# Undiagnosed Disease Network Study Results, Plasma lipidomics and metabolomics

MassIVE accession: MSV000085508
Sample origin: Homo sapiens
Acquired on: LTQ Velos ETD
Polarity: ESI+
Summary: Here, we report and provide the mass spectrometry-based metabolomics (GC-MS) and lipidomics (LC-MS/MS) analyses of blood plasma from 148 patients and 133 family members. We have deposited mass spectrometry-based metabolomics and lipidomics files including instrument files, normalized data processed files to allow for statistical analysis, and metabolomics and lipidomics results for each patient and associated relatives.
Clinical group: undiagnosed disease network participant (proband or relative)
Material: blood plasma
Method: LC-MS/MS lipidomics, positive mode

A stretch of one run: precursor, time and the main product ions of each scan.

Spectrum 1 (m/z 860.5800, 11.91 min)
strong (>30%): 843.605
medium (5-30%): 341.241 591.334 775.263 800.797 817.210 842.718
weak (<5%): 309.193 776.135 816.173

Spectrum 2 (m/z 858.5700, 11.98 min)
strong (>30%): 728.231 771.173 773.438 795.420 797.794 800.418 814.423 840.625 841.731
medium (5-30%): 799.099

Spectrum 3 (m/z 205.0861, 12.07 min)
strong (>30%): 205.089
medium (5-30%): 100.877 121.102 135.117 147.187 159.117 163.978 178.962 187.110 194.130

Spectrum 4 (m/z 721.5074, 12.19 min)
strong (>30%): 184.074
medium (5-30%): 138.155 219.220 257.784 475.040 540.256 556.905 569.512 639.430 653.101

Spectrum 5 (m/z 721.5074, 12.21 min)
strong (>30%): 637.330 660.794 661.724 703.518
medium (5-30%): 184.066 451.345 639.406 663.520 689.595 704.427

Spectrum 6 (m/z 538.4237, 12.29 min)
strong (>30%): 478.211 520.427 521.352 538.418
medium (5-30%): 184.089 451.360 453.189 477.503 479.205 480.324

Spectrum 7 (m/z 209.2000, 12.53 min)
strong (>30%): 148.941 191.145
medium (5-30%): 139.152 152.115 153.117 163.100 167.079 189.948
weak (<5%): 110.095 176.978

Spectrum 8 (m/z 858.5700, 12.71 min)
strong (>30%): 760.455 761.393 762.173 773.424 774.146 777.440 798.547 801.308 840.609 841.425

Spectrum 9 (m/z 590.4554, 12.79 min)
strong (>30%): 573.313
medium (5-30%): 572.507 590.447
weak (<5%): 183.847 291.099 447.304 505.070 529.713 571.259 581.476

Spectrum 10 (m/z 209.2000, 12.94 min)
strong (>30%): 149.013 166.990 191.048
medium (5-30%): 100.105 109.048 135.136 152.090 163.122 166.143 177.000

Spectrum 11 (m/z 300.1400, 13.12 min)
strong (>30%): 282.199 283.205
medium (5-30%): 193.909 195.114 209.989 215.087 230.202 239.193 241.252 265.073

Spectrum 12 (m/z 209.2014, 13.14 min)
strong (>30%): 139.083 148.957 167.100 191.023
medium (5-30%): 112.954 153.134 162.796 167.881 182.161 192.102

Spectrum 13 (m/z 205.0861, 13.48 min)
strong (>30%): 205.089
medium (5-30%): 96.112 98.086 107.086 121.075 135.011 140.087 159.116 178.959 187.111

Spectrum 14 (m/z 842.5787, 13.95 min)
strong (>30%): 462.424 491.244 510.939 695.657 744.342 756.876 757.549 808.862 824.794
medium (5-30%): 665.331

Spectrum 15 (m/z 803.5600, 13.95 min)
strong (>30%): 219.175 220.178
medium (5-30%): 184.073 221.181
weak (<5%): 183.129 265.285 271.102 548.582 655.673 771.076

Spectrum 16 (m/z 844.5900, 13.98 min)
strong (>30%): 264.235 759.324 787.667 788.433 800.786 814.380 826.377 827.567
medium (5-30%): 682.519 784.782

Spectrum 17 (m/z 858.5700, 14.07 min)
strong (>30%): 604.342 640.180 773.281 822.554 839.554 840.570
medium (5-30%): 422.114 616.751 798.588 828.562

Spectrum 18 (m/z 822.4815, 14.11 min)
strong (>30%): 604.182 766.366
medium (5-30%): 386.035 517.852 548.115 737.138 762.453 804.457 805.461
weak (<5%): 300.151

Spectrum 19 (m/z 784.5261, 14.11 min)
strong (>30%): 184.073
medium (5-30%): 133.086 239.012 309.281 357.150 371.163
weak (<5%): 185.079 278.941 297.210 451.226

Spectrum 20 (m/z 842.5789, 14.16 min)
strong (>30%): 371.208 404.273 656.693 757.690 798.075 819.265 824.818 825.845
medium (5-30%): 174.908 707.259

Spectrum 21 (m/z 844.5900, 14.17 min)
strong (>30%): 183.187 502.414 520.445 759.288 784.262 785.273 826.546 827.514
medium (5-30%): 264.288 408.338

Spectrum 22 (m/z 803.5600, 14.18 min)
strong (>30%): 184.073 219.174 220.178
medium (5-30%): 221.181
weak (<5%): 137.002 158.877 213.943 230.924 525.584 571.364

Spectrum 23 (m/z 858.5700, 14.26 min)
strong (>30%): 673.651 773.112 774.174 795.220 796.367 798.536 800.505 815.040 840.534 841.489

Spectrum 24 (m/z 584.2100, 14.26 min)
strong (>30%): 237.080 238.080 239.076
medium (5-30%): 311.098 313.095
weak (<5%): 133.086 163.060 312.099 357.067 538.374

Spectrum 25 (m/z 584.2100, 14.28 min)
strong (>30%): 535.056
medium (5-30%): 237.047 238.066 239.028 373.098
weak (<5%): 311.088 313.071 371.154 533.416 567.462

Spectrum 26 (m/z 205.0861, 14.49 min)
strong (>30%): 205.088
medium (5-30%): 97.901 104.071 121.999 122.101 123.861 132.016 134.130 149.133 198.837

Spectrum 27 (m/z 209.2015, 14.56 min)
strong (>30%): 149.037 167.055 182.104 190.974
medium (5-30%): 100.130 121.045 136.886 139.168 152.133 163.152

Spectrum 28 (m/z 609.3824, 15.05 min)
strong (>30%): 549.141 551.345 553.314 591.404 592.393
medium (5-30%): 283.197 524.124 552.256 573.538 590.578

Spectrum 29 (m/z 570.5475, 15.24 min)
strong (>30%): 225.115 272.217 371.131
medium (5-30%): 135.016 254.219 328.267 496.472 512.484 552.319 553.323

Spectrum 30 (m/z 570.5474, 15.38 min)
strong (>30%): 225.091 272.205
medium (5-30%): 134.982 149.012 254.199 271.250 328.264 371.126 496.461 553.462

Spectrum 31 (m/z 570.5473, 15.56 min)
strong (>30%): 225.138 272.233
medium (5-30%): 134.990 149.035 254.225 271.312 328.283 371.185 496.440 514.272

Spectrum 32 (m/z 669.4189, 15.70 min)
strong (>30%): 611.420 637.486 650.543 651.527
medium (5-30%): 581.302 593.432 606.465 609.226 613.207 652.502

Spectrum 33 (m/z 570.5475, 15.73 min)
strong (>30%): 225.151 272.292 570.541
medium (5-30%): 135.021 137.035 149.044 254.287 328.401 496.484 514.366

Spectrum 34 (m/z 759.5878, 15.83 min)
strong (>30%): 184.032 608.072 700.495 701.439 741.435 759.583
medium (5-30%): 502.354 716.733 729.633 742.354

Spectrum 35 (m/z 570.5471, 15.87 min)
strong (>30%): 225.086 272.212
medium (5-30%): 123.052 135.030 149.045 254.258 271.252 328.260 496.493
weak (<5%): 207.119

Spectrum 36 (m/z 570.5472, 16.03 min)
strong (>30%): 225.055 254.179 272.182
medium (5-30%): 134.918 271.209 328.209 371.172 496.435 552.298 553.405

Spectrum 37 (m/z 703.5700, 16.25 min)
strong (>30%): 183.985
medium (5-30%): 184.973 185.977 684.433 685.492

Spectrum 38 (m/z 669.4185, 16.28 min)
strong (>30%): 499.240 500.245 555.303
medium (5-30%): 133.085 207.124 272.250 283.262 556.306 611.364 612.366

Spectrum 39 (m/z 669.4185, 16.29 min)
strong (>30%): 611.259
medium (5-30%): 544.383 545.577 613.320 651.476 652.438
weak (<5%): 582.436 609.550 637.427 650.440

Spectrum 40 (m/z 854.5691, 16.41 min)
strong (>30%): 183.948
medium (5-30%): 760.407 795.371 837.555
weak (<5%): 526.283 568.251 793.786 794.445 796.562 836.581

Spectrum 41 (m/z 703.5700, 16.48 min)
strong (>30%): 184.028 185.002
medium (5-30%): 186.044 685.552
weak (<5%): 684.572

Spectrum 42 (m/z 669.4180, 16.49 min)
strong (>30%): 611.450 613.219 651.519
medium (5-30%): 457.436 545.620 610.671 624.723 639.112 650.680 652.400

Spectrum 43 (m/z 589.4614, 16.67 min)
strong (>30%): 531.375 571.511
medium (5-30%): 459.355 501.490 529.339 545.502 553.446 554.395 570.663 572.483

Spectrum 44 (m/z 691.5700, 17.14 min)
strong (>30%): 184.074
medium (5-30%): 185.077 186.078
weak (<5%): 125.000

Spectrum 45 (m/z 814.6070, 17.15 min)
strong (>30%): 146.982 184.074 631.470
medium (5-30%): 504.240 609.488 755.463
weak (<5%): 104.107 427.222 504.746 513.236

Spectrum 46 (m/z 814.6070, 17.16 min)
strong (>30%): 755.349 756.438
medium (5-30%): 631.391 796.517
weak (<5%): 504.148 504.748 629.535 673.520 782.520 797.543

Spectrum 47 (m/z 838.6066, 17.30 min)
strong (>30%): 780.595
medium (5-30%): 502.336 526.378 653.548 698.563 778.550 779.462 818.542
weak (<5%): 476.269 686.684

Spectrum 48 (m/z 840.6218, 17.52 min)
strong (>30%): 782.609
medium (5-30%): 502.299 655.636 780.556 781.480
weak (<5%): 184.072 500.391 657.467 822.754 823.615

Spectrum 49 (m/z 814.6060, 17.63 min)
strong (>30%): 184.074 502.329
medium (5-30%): 104.107 125.000 443.253 503.333 504.343 524.316 526.331 527.334

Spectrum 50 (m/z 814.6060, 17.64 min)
strong (>30%): 756.446
medium (5-30%): 184.000 502.218 503.305 629.448 672.688 673.636 674.439 755.513
weak (<5%): 754.482

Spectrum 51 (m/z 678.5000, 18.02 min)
strong (>30%): 537.479
medium (5-30%): 133.086 184.074 535.472 536.477
weak (<5%): 95.085 109.101 209.190 210.194 291.232

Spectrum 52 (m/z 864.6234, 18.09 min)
strong (>30%): 806.479 846.556
medium (5-30%): 520.490 521.472 522.496
weak (<5%): 539.547 540.524 684.523 702.657 807.156

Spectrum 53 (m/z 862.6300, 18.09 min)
strong (>30%): 264.268 520.509
medium (5-30%): 104.107 184.073 252.268 282.279 502.498
weak (<5%): 478.266 490.498 844.611

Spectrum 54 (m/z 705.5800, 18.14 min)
strong (>30%): 184.074
medium (5-30%): 185.077 186.078
weak (<5%): 125.000

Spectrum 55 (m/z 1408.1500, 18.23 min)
strong (>30%): 703.594 704.512 886.615 887.576
medium (5-30%): 705.494 888.512
weak (<5%): 685.547 686.548 717.538 718.564

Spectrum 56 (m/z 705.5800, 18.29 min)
strong (>30%): 184.073
medium (5-30%): 185.077 186.078
weak (<5%): 125.000

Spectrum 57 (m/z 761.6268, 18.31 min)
strong (>30%): 183.968 462.944 478.294 502.489 526.107 633.967 702.401 703.409 732.759 743.555

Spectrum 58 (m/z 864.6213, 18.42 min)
strong (>30%): 733.533 806.560
medium (5-30%): 679.627 804.497 805.730 846.737
weak (<5%): 540.604 682.548 732.574 779.627

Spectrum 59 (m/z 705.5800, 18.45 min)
strong (>30%): 184.073
medium (5-30%): 185.077 186.078
weak (<5%): 125.000

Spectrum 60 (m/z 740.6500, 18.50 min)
strong (>30%): 184.021 710.720
medium (5-30%): 184.993 186.098 711.607 722.644
weak (<5%): 462.935 502.370 520.464 555.623

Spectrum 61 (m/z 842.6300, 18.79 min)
strong (>30%): 783.445 784.548
medium (5-30%): 782.751 804.553 805.544
weak (<5%): 184.032 478.363 659.501 781.836 820.584

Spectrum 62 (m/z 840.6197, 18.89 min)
strong (>30%): 478.315 502.271 584.254 780.442 782.471
medium (5-30%): 265.979 560.338 575.392 655.543 781.422

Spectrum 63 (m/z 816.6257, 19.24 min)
strong (>30%): 184.026
medium (5-30%): 502.302 503.456 504.335 505.362 550.362 674.771 675.589 757.518 758.530

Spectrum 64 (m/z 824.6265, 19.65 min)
strong (>30%): 544.236 765.383 766.440
medium (5-30%): 183.945 570.260 641.460 764.547 792.405
weak (<5%): 683.242 806.447

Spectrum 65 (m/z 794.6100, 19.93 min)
strong (>30%): 184.032 735.467
medium (5-30%): 611.477
weak (<5%): 185.002 508.349 526.393 527.291 734.678

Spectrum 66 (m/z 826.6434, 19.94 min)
strong (>30%): 767.469 768.542
medium (5-30%): 184.064 462.357 464.443 546.324 766.516 794.623 806.587 808.652

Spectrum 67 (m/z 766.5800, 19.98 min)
strong (>30%): 184.013 625.459 706.440
medium (5-30%): 526.353 705.640 707.420
weak (<5%): 184.789 480.264 582.431 749.455

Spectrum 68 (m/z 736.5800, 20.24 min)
strong (>30%): 184.073
medium (5-30%): 185.077 186.078
weak (<5%): 125.000

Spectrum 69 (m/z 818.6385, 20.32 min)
strong (>30%): 183.970 759.500 760.563
medium (5-30%): 677.351 758.665
weak (<5%): 478.286 504.409 562.083 675.815 690.247

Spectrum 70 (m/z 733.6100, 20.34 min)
strong (>30%): 184.031
medium (5-30%): 185.039 186.070 715.552
weak (<5%): 292.350

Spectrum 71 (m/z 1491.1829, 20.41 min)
strong (>30%): 731.499 760.516 943.528
medium (5-30%): 774.538
weak (<5%): 713.589 745.615 863.640 884.452 914.559 944.221

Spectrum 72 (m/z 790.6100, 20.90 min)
strong (>30%): 184.074 185.077 186.078
medium (5-30%): 187.081
weak (<5%): 125.000 164.009 649.517

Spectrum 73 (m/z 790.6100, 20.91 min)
strong (>30%): 183.971 184.979 185.997
medium (5-30%): 186.979 649.411 747.413
weak (<5%): 527.290 667.513 731.393

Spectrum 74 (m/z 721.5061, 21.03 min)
strong (>30%): 183.948 280.286 281.117 580.499
medium (5-30%): 574.560 579.557 596.491 663.377 702.578 703.594

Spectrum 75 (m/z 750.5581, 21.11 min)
strong (>30%): 184.074 551.330
medium (5-30%): 146.982 185.077 186.078 361.273 387.290 495.266 607.392 626.521

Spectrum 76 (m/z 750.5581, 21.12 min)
strong (>30%): 390.242 625.472 626.480 663.392
medium (5-30%): 183.985 361.222 364.260 392.256 607.307 732.499

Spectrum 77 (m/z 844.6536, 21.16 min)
strong (>30%): 785.479 786.552
medium (5-30%): 184.017 784.602 826.572
weak (<5%): 502.280 550.380 702.099 808.646 812.314

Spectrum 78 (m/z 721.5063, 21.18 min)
strong (>30%): 184.027
medium (5-30%): 185.033 186.128 479.342 597.547
weak (<5%): 480.300 506.455 575.595 580.884 703.633

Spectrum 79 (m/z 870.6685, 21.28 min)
strong (>30%): 812.516
medium (5-30%): 183.926 810.476 811.517
weak (<5%): 464.273 550.299 586.314 832.766 851.967 852.612

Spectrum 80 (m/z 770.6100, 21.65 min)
strong (>30%): 184.024 629.508
medium (5-30%): 364.257 502.303 710.507 711.498
weak (<5%): 184.883 407.275 508.419 709.577

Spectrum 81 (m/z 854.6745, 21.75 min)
strong (>30%): 791.573 795.524 796.567 824.281 836.466 837.472
medium (5-30%): 753.694 794.277 822.792 825.369

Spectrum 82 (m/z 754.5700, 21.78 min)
strong (>30%): 362.282 392.307 393.288 394.292 736.554
medium (5-30%): 361.265 363.292 613.624 735.570
weak (<5%): 695.494

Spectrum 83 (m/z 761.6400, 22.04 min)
strong (>30%): 184.016 185.013
medium (5-30%): 186.031 743.585
weak (<5%): 742.733

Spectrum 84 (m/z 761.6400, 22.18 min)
strong (>30%): 183.973
medium (5-30%): 184.980 185.988 743.554
weak (<5%): 742.609

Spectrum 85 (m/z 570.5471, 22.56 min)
strong (>30%): 225.118 272.236 299.196
medium (5-30%): 135.000 137.038 149.027 254.234 271.239 328.274 496.448

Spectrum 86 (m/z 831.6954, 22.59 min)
strong (>30%): 183.995
medium (5-30%): 802.261 813.620
weak (<5%): 447.262 772.473 801.309 812.848

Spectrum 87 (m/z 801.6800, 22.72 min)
strong (>30%): 183.991
medium (5-30%): 184.994 186.008 782.633 783.614
weak (<5%): 518.162 658.535 741.449 770.915 771.787

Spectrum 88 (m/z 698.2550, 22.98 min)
strong (>30%): 149.045 207.033 221.085 225.043 281.051 295.103
medium (5-30%): 147.066 239.095 299.062 369.122

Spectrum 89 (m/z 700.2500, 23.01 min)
strong (>30%): 149.045 207.033 221.085 223.081 225.043 281.051
medium (5-30%): 147.066 222.085 283.049 295.103

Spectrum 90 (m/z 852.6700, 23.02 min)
strong (>30%): 184.020 793.632
medium (5-30%): 185.015 185.984 792.556 822.314
weak (<5%): 565.393 668.641 669.500 823.155

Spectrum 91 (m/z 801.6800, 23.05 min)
strong (>30%): 184.001
medium (5-30%): 185.020 782.593 783.638
weak (<5%): 186.006 771.002

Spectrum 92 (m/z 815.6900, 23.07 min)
strong (>30%): 184.022
medium (5-30%): 185.001 186.005 691.579 796.713 797.663
weak (<5%): 690.673 785.393 786.434 798.738

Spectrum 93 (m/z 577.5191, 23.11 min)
strong (>30%): 239.198 265.258 577.524
medium (5-30%): 135.007 149.068 151.070 247.238 313.258 321.270 503.461

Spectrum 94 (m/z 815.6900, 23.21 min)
strong (>30%): 183.993
medium (5-30%): 184.977 185.975 797.595
weak (<5%): 738.717 796.708

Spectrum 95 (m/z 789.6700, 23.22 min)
strong (>30%): 183.982
medium (5-30%): 184.951 770.531 771.556
weak (<5%): 185.948

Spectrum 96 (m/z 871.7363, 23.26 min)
strong (>30%): 812.550 813.566 853.869
medium (5-30%): 184.078 688.647 748.703 752.623 769.803 811.538 825.464

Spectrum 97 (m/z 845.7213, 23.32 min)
strong (>30%): 184.074
medium (5-30%): 104.107 185.078 264.269 521.330 521.828 612.607 613.611 630.620
weak (<5%): 520.828

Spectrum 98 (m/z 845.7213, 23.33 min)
strong (>30%): 630.503 815.853 836.268 837.068
medium (5-30%): 184.059 529.978 530.720 631.600 816.528 827.587

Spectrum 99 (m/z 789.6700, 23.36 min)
strong (>30%): 184.041
medium (5-30%): 185.003 770.670 771.745
weak (<5%): 186.067

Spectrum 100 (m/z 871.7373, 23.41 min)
strong (>30%): 184.074
medium (5-30%): 104.107 185.078 268.132 316.239 457.321 676.328 688.632 716.023 763.047

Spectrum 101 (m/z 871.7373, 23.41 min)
strong (>30%): 812.545 813.524 853.664
medium (5-30%): 268.023 688.521 784.567 787.660 811.553 852.536 854.566

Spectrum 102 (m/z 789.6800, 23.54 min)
strong (>30%): 184.009
medium (5-30%): 185.015 770.641 771.620
weak (<5%): 186.028

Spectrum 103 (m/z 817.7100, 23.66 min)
strong (>30%): 184.010
medium (5-30%): 184.994 186.016 799.711
weak (<5%): 757.603 758.561 787.346 788.328 798.628 800.676

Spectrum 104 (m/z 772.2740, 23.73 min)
strong (>30%): 149.045 207.033 221.085 225.043 281.051
medium (5-30%): 147.066 184.074 239.095 295.103 299.062

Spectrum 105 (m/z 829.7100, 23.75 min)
strong (>30%): 183.984 799.232 811.668
medium (5-30%): 185.047 186.003 770.598 800.019
weak (<5%): 618.589 769.497 819.829

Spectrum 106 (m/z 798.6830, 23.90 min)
strong (>30%): 184.074
medium (5-30%): 185.077 264.269
weak (<5%): 125.000 146.984 186.077 252.269 282.280 618.620 739.570

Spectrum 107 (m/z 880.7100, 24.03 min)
strong (>30%): 183.994
medium (5-30%): 185.012 186.017 820.570
weak (<5%): 592.425 593.431 594.412 696.612 821.578 862.756

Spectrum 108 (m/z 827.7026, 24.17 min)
strong (>30%): 183.974 798.281
medium (5-30%): 767.534 768.495 797.434 809.614
weak (<5%): 518.253 575.311 618.591 632.643

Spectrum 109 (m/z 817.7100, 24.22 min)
strong (>30%): 183.985
medium (5-30%): 184.958 185.941 693.528 799.604
weak (<5%): 671.563 798.667 800.646

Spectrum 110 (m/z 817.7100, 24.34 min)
strong (>30%): 184.005 184.989
medium (5-30%): 186.022 799.610
weak (<5%): 798.594

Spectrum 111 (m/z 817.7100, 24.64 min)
strong (>30%): 183.963
medium (5-30%): 184.975 185.964 799.627
weak (<5%): 798.850

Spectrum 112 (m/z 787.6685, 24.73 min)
strong (>30%): 183.962 646.560 769.625
medium (5-30%): 448.283 768.814
weak (<5%): 392.293 449.288 474.370 475.316 727.566

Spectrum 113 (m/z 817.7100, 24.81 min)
strong (>30%): 184.020
medium (5-30%): 184.997 799.704
weak (<5%): 186.047 757.455 798.654 800.705

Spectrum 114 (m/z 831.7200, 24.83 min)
strong (>30%): 183.974 813.664
medium (5-30%): 184.961 185.969
weak (<5%): 771.586 772.512 812.732 814.726

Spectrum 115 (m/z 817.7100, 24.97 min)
strong (>30%): 184.004
medium (5-30%): 184.993 186.004 799.720 817.710
weak (<5%): 693.698 757.693 758.573 798.867 800.727

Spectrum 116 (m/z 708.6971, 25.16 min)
strong (>30%): 632.592 650.615 690.691
medium (5-30%): 631.960 633.225 648.730 649.884 673.587 689.944 691.541

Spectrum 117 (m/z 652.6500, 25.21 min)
strong (>30%): 634.650
medium (5-30%): 268.300 280.300 282.315 284.295 298.310 316.321 354.373 616.639
weak (<5%): 309.279

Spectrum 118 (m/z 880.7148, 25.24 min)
strong (>30%): 183.948 820.530
medium (5-30%): 821.573 861.717 862.700
weak (<5%): 594.444 697.624 819.506 822.569 863.703
